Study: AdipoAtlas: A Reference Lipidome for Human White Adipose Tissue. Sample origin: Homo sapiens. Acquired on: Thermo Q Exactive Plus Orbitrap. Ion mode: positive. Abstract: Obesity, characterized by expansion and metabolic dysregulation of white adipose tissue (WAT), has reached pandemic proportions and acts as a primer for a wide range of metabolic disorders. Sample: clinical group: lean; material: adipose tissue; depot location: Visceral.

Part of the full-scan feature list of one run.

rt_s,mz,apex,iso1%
3,236.071,3.8e6,10
3,157.975,1.0e7,-
6,157.975,1.3e7,-
9,157.975,1.5e7,5
9,175.985,4.1e6,-
12,158.972,4.4e6,-
14,199.001,2.7e7,7
14,199.999,6.0e6,-
14,181.028,3.5e6,7
15,159.970,5.6e6,-
15,158.012,5.2e6,-
17,175.985,3.9e6,-
19,157.975,1.4e7,-
20,181.028,4.0e6,-
24,157.975,1.4e7,4
24,158.972,4.0e6,5
30,229.010,1.1e7,9
34,165.091,3.6e6,-
35,429.373,3.9e8,-
35,431.379,1.2e7,46
35,415.357,9.3e6,25
35,1108.846,3.8e6,75
35,446.399,4.3e8,32
35,444.384,7.7e6,27
35,428.389,5.7e6,44
35,440.352,3.1e6,-
36,419.352,2.5e7,29
36,401.342,1.4e7,28
36,383.331,3.4e6,-
37,234.185,2.2e7,16
37,462.394,5.0e6,30
37,431.352,3.7e6,32
38,294.207,1.2e7,-
38,680.480,1.2e7,45
38,309.206,7.2e6,20
38,250.119,5.1e6,-
38,279.159,1.1e8,17
38,382.368,8.7e7,25
38,205.086,3.4e7,13
38,484.473,2.6e7,33
38,482.457,1.7e7,33
38,565.405,1.3e7,49
38,385.347,1.2e7,-
38,427.357,9.0e6,-
38,433.331,7.2e6,37
38,463.378,6.1e6,31
38,632.634,5.8e6,47
38,219.174,5.5e6,-
38,575.503,5.2e6,49
38,339.289,5.1e6,24
38,549.488,5.0e6,41
38,608.525,4.8e6,39
38,150.027,4.5e6,-
38,603.535,4.2e6,40
38,313.274,4.0e6,-
38,354.300,3.0e6,-
39,338.342,1.8e8,23
39,428.410,3.5e7,31
39,876.802,3.3e7,65
39,444.405,3.2e7,28
39,663.454,2.9e7,48
39,874.786,2.7e7,62
39,610.541,2.5e7,41
39,612.557,2.4e7,42
39,848.771,2.3e7,57
39,638.572,1.7e7,40
39,902.817,1.7e7,58
39,416.215,1.3e7,17
39,420.332,1.3e7,-
39,556.530,1.3e7,35
39,584.525,1.2e7,43
39,636.556,1.1e7,38
39,846.755,1.1e7,52
39,822.755,1.1e7,52
39,445.368,1.1e7,-
39,644.510,9.7e6,39
39,900.802,9.7e6,61
39,820.739,9.5e6,58
39,165.048,9.2e6,-
39,641.582,9.1e6,38
39,391.284,8.9e6,25
39,577.519,8.9e6,45
39,568.428,8.5e6,36
39,464.446,8.5e6,38
39,286.144,8.4e6,21
39,568.530,8.0e6,33
39,593.414,7.8e6,50
39,538.520,7.4e6,37
39,872.770,6.5e6,71
39,550.520,6.2e6,35
39,181.029,6.1e6,-
39,582.509,5.7e6,52
39,606.619,5.7e6,45
39,805.707,5.6e6,-
39,416.366,4.5e6,-
39,794.724,4.5e6,52
39,578.587,4.4e6,42
39,218.129,4.1e6,-
39,556.494,3.9e6,42
39,583.408,3.8e6,-
39,898.786,3.8e6,53
39,520.509,3.7e6,-
39,447.384,3.6e6,38
39,165.051,3.5e6,-
39,612.307,3.2e6,-
39,403.233,3.2e6,-
39,867.526,3.1e6,44
39,818.723,3.0e6,66
39,350.290,8.3e6,21
39,225.069,5.2e6,-
39,327.008,4.2e6,-
39,163.075,4.1e6,-
39,221.117,3.9e6,-
39,431.316,3.5e6,-
39,443.298,3.4e6,-
40,430.380,1.7e8,30
40,211.109,5.9e6,-
40,336.311,5.8e6,20
40,247.227,4.8e6,-
40,428.366,3.8e6,-
40,333.264,3.7e6,-
40,306.300,3.6e6,-
40,378.321,3.5e6,-
40,386.350,3.4e6,-
40,399.272,3.0e6,-
40,648.629,3.0e6,-
41,415.212,5.0e7,-
41,432.238,4.6e7,27
41,294.228,3.0e7,15
41,277.201,3.0e7,16
41,267.172,2.8e7,21
41,316.212,2.6e7,-
41,171.138,1.9e7,15
41,438.343,1.7e7,25
41,394.317,1.4e7,25
41,301.141,6.5e6,-
41,336.326,6.0e6,-
41,227.201,5.8e6,-
41,350.327,5.6e6,-
41,592.406,5.2e6,-
41,233.175,5.0e6,-
41,310.311,5.0e6,-
41,227.164,4.1e6,-
41,183.102,4.0e6,-
41,329.005,3.7e6,-
41,322.295,3.5e6,-
41,289.274,3.5e6,-
41,436.296,3.4e6,-
41,275.258,3.2e6,-
41,352.321,3.2e6,-
41,291.253,3.2e6,-
41,299.121,3.0e6,-
41,860.604,7.1e6,57
41,675.676,5.8e6,51
41,299.183,5.4e6,-
41,308.280,4.8e6,-
41,352.306,4.0e6,-
41,319.284,3.1e6,-
41,251.149,3.1e6,-
42,205.080,1.2e8,12
42,380.337,8.6e6,19
42,366.322,7.1e6,23
42,394.353,6.5e6,32
42,466.374,5.7e6,31
42,251.185,5.6e6,-
42,249.206,4.9e6,-
42,422.348,4.9e6,-
42,430.244,3.7e6,-
42,235.181,5.4e7,14
42,207.159,4.2e7,12
42,224.186,1.3e7,14
42,179.064,6.5e6,-
42,179.092,6.3e6,-
42,317.215,4.2e6,-
42,164.040,3.8e6,-
42,219.095,3.1e6,-
44,240.144,4.6e6,-
44,228.196,2.7e7,13
44,275.212,2.0e7,18
44,223.118,1.1e7,11
44,438.379,8.9e6,26
44,510.401,5.2e6,-
44,229.141,3.3e6,-
44,518.300,3.0e6,28
45,410.348,1.1e7,23
45,424.363,1.1e7,23
45,214.180,3.9e6,-
45,452.395,3.0e6,-
45,482.369,1.6e7,24
45,173.107,1.6e7,14
45,396.332,5.8e6,21
45,295.175,3.9e6,-
45,502.374,3.2e6,31
46,172.072,3.5e7,6
46,562.326,5.5e6,24
46,193.144,3.6e6,-
46,317.157,3.5e6,-
46,312.202,1.8e7,16
46,526.395,1.7e7,27
46,454.374,1.6e7,25
46,468.390,1.3e7,26
46,482.405,1.2e7,25
46,440.358,8.3e6,23
46,312.290,7.1e6,17
46,554.427,6.1e6,33
46,496.421,3.8e6,30
47,606.352,6.9e6,29
47,209.138,5.1e6,11
47,546.400,4.2e6,37
48,159.124,3.6e6,-
48,356.228,1.2e7,16
48,173.079,1.1e7,7
48,654.442,3.4e6,-
49,151.097,4.6e7,7
49,644.510,1.7e7,40
49,570.421,1.6e7,32
49,498.400,1.6e7,28
49,526.432,1.1e7,32
49,512.416,1.1e7,32
49,168.123,8.8e6,10
49,598.453,5.1e6,38
49,650.378,4.9e6,41
49,540.447,3.5e6,29
49,570.458,8.4e6,33
49,484.384,7.9e6,26
49,518.457,7.5e6,39
49,698.468,5.0e6,35
49,642.479,4.9e6,29
49,590.426,4.4e6,34
49,584.473,3.2e6,31
51,240.181,4.3e6,9
51,195.123,1.8e8,9
51,217.105,2.9e7,10
51,614.447,1.4e7,33
51,542.427,1.2e7,29
51,556.442,7.6e6,-
51,528.411,5.7e6,-
52,212.149,1.1e7,10
52,218.129,7.7e6,14
53,614.484,5.6e6,31
53,634.453,3.7e6,35
54,586.453,1.1e7,-
54,348.210,7.2e6,-
54,742.494,5.8e6,-
54,600.468,5.7e6,34
54,686.505,4.8e6,34
54,288.290,4.5e6,-
54,372.223,1.9e7,14
54,658.474,1.3e7,36
54,326.085,4.1e6,20
54,323.170,3.4e6,16
54,207.149,3.3e6,13
55,358.187,3.9e7,19
55,232.108,5.3e6,15
55,572.437,3.9e6,31
55,424.291,3.7e6,11
55,587.456,3.2e6,-
57,239.149,1.4e8,11
57,256.176,5.7e7,10
57,261.131,1.9e7,12
57,165.091,1.4e7,-
57,702.500,1.2e7,33
57,630.479,6.4e6,36
57,786.521,5.3e6,46
57,284.207,4.4e6,12
57,830.547,4.3e6,44
57,644.494,3.7e6,32
57,730.531,3.7e6,-
57,658.510,3.2e6,38
59,416.249,8.5e6,18
61,340.197,3.0e6,17
62,746.526,7.8e6,40
63,446.304,7.8e6,46
63,570.548,6.1e6,36
63,674.505,4.6e6,33
63,184.108,3.9e6,-
63,759.588,3.2e6,41
67,300.202,1.2e8,13
67,283.175,4.9e7,12
67,305.157,1.3e7,14
67,246.124,6.6e6,13
67,460.275,4.8e6,-
67,223.097,3.4e6,15
68,862.625,7.6e6,56
68,790.552,6.0e6,47
68,718.531,3.8e6,40
70,468.317,1.0e7,56
70,384.223,7.7e6,20
70,482.333,3.8e6,-
70,202.180,5.6e7,11
70,428.249,1.0e7,21
70,806.563,7.9e6,47
70,504.302,3.0e6,26
72,311.185,8.3e6,20
74,426.306,7.5e6,44
74,167.107,3.3e6,11
74,344.228,9.6e7,15
74,327.201,1.0e7,15
74,349.183,5.5e6,-
76,269.088,3.2e6,-
77,942.695,4.3e6,62
77,268.104,3.5e6,13
78,244.191,1.8e7,12
78,226.180,1.5e7,13
78,472.276,1.4e7,22
78,490.330,8.0e6,50
78,970.726,5.5e6,62
78,968.710,3.2e6,67
82,448.319,6.3e6,46
86,388.254,6.8e7,18
86,393.209,3.2e6,19
88,512.343,4.9e6,16
93,470.333,4.5e6,51
98,516.302,1.5e7,24
99,432.281,5.8e7,20
99,437.236,3.2e6,19
101,534.356,4.2e6,18
101,152.057,3.8e6,-
102,296.171,7.2e6,13
105,181.029,4.1e6,9
105,492.346,3.6e6,50
106,199.001,1.9e7,-
108,340.197,3.9e6,15
108,560.328,1.9e7,26
108,157.975,9.5e6,-
108,158.013,4.4e6,-
111,409.331,7.2e7,29
112,476.307,4.3e7,-
112,431.313,3.0e6,28
114,477.310,9.7e6,15
118,314.305,3.4e6,23
118,328.321,3.2e6,23
120,300.293,6.9e6,-
120,158.013,4.8e6,8
120,159.970,4.0e6,5
122,300.290,8.2e8,19
122,199.001,1.6e7,-
122,298.274,8.3e6,23
122,282.279,1.7e8,18
122,157.975,9.2e6,-
123,286.274,1.1e8,18
123,268.264,2.9e7,16
123,288.290,5.0e6,17
123,191.103,3.2e6,-
125,202.180,4.0e7,12
126,153.114,3.9e6,-
127,604.354,1.9e7,28
127,274.274,6.1e6,19
128,248.222,1.1e7,-
129,251.135,3.8e6,-
130,159.970,3.5e6,-
131,520.333,4.3e7,24
136,200.997,6.5e6,-
144,333.207,7.6e6,30
145,295.161,4.2e6,-
145,324.694,4.2e6,31
146,192.123,3.7e6,10
147,648.380,2.6e7,31
148,564.359,6.1e7,26
148,569.315,3.7e6,29
151,154.098,4.6e6,-
156,408.296,7.2e6,21
156,246.207,5.8e6,13
159,278.190,1.8e7,19
159,587.388,4.4e6,53
159,355.220,3.2e7,33
161,608.386,3.5e7,28
161,346.707,1.1e7,33
162,692.406,1.7e7,32
162,264.232,1.4e7,18
162,219.174,4.8e6,18
162,151.098,3.9e6,-
162,163.098,3.4e6,8
163,272.186,2.5e7,15
164,288.290,1.6e8,18
164,248.222,1.1e8,14
165,339.188,4.0e6,13
166,304.264,9.8e6,19
167,279.155,3.6e6,-
168,361.169,3.3e6,-
177,157.975,9.9e6,-
177,159.970,3.9e6,-
178,200.997,8.1e6,-
178,260.165,5.4e6,17
181,159.970,4.1e6,-
189,355.220,3.6e6,33
192,736.433,3.1e6,37
192,377.233,1.5e7,36
192,652.412,5.2e6,-
192,608.386,4.7e6,27
192,368.720,3.2e6,38
193,335.223,7.4e6,33
193,326.710,3.6e6,30
197,157.975,1.1e7,-
201,157.975,1.2e7,-
209,181.029,6.5e6,-
215,157.975,1.3e7,4
220,158.973,3.6e6,-
221,157.975,1.4e7,-
221,158.013,9.3e6,-
